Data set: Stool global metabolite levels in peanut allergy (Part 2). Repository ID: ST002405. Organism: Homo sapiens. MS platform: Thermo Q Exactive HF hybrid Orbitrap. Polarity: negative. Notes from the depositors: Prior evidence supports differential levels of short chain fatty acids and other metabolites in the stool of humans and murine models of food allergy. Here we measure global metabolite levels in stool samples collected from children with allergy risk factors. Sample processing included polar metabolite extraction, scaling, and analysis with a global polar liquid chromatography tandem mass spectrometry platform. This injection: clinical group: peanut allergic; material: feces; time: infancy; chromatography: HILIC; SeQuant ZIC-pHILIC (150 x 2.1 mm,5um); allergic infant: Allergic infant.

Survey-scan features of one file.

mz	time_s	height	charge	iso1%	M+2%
125.0350	61	4.7e4	-	-	-
89.0383	62	6.6e4	-	-	-
89.0079	62	6.0e4	-	-	-
91.0389	69	6.4e4	-	-	-
89.0081	73	6.5e4	-	-	-
115.0392	75	5.5e4	-	-	-
109.0398	75	5.2e4	-	-	-
109.0398	81	4.6e4	-	-	-
294.9035	83	1.3e5	1	3	-
116.9277	83	4.6e4	-	-	-
89.0384	90	6.1e4	-	-	-
101.0598	93	1.3e5	-	-	-
115.0392	95	5.2e4	-	-	-
93.0179	97	4.8e4	-	-	-
89.0382	108	5.2e4	-	-	-
93.0003	109	5.2e4	-	-	-
89.0386	115	5.9e4	-	-	-
114.0552	115	4.6e4	-	-	-
114.9355	117	4.4e4	-	-	-
91.0389	119	5.2e4	-	-	-
89.0086	120	5.0e4	-	-	-
92.0206	124	7.7e4	-	-	-
103.9980	125	5.7e4	1	13	-
116.9277	125	4.6e4	-	-	-
93.0179	125	4.6e4	-	-	-
95.9791	127	4.8e4	-	-	-
122.9667	128	2.6e5	-	-	-
89.0082	131	5.8e4	-	-	-
220.1784	132	1.4e5	-	-	-
74.9897	132	6.2e4	-	-	-
169.0977	132	4.5e4	1	10	-
166.9568	133	2.8e5	-	-	-
162.9595	133	1.5e5	-	-	-
400.8677	133	8.2e4	-	-	-
103.9980	133	5.8e4	-	-	-
114.9354	133	4.7e4	-	-	-
89.0084	140	5.0e4	-	-	-
115.0392	140	4.8e4	-	-	-
334.8961	141	8.0e4	-	-	-
172.9573	143	4.4e4	-	-	-
272.9217	144	5.9e4	-	-	-
90.9703	145	9.0e4	-	-	-
228.9316	149	2.4e5	-	-	-
184.9675	151	1.3e5	-	-	-
89.0080	153	4.9e4	-	-	-
80.0107	160	9.0e4	-	-	-
300.1402	163	2.0e5	2	30	-
278.2256	163	8.3e4	-	-	-
281.1324	164	3.2e5	2	32	-
310.1352	164	2.1e5	2	40	-
381.3375	164	2.0e5	1	24	-
365.3423	164	1.1e5	-	-	-
339.3267	164	1.0e5	1	35	-
337.3111	164	5.5e4	-	-	-
123.9013	164	4.7e4	-	-	-
281.1225	166	3.1e5	2	24	-
541.3209	166	1.7e5	1	32	-
295.1296	166	1.5e5	-	-	-
302.1373	166	9.3e4	2	31	-
91.0390	166	6.6e4	-	-	-
293.1325	166	6.4e4	-	-	-
290.1276	166	5.9e4	-	-	-
367.3580	166	5.7e4	1	27	-
294.1223	166	5.4e4	-	-	-
314.1194	166	5.2e4	-	-	-
278.1093	166	4.5e4	-	-	-
317.1428	168	2.2e5	2	41	-
289.1201	168	2.2e5	2	40	-
483.2425	168	2.1e5	1	34	-
309.2801	168	1.9e5	1	24	-
527.3049	168	1.1e5	1	36	-
89.0083	168	4.7e4	-	-	-
307.2643	169	2.1e5	1	19	-
279.1168	169	2.1e5	-	-	-
557.3159	169	2.1e5	-	-	-
329.2486	169	1.9e5	-	-	-
555.2994	169	1.9e5	1	39	-
309.1454	169	1.7e5	2	30	-
573.3105	169	1.6e5	-	-	-
295.2642	169	1.6e5	1	24	-
270.1384	169	1.2e5	-	-	-
273.0804	169	1.2e5	-	-	-
300.1214	169	8.0e4	-	-	-
292.1244	169	7.5e4	-	-	-
286.1064	169	7.3e4	-	-	-
559.2950	169	6.4e4	-	-	-
90.0267	169	6.2e4	-	-	-
266.1091	169	5.9e4	-	-	-
304.1342	169	5.8e4	-	-	-
321.1741	169	5.7e4	-	-	-
429.3738	169	5.4e4	-	-	-
559.3317	169	5.4e4	-	-	-
301.1109	169	4.8e4	-	-	-
395.1897	171	3.2e5	1	23	-
315.1275	171	2.7e5	2	32	-
269.2487	171	2.5e5	1	18	-
499.3104	171	2.5e5	1	30	-
302.1012	171	2.1e5	2	33	-
267.2332	171	1.9e5	-	-	-
325.1403	171	1.6e5	2	32	-
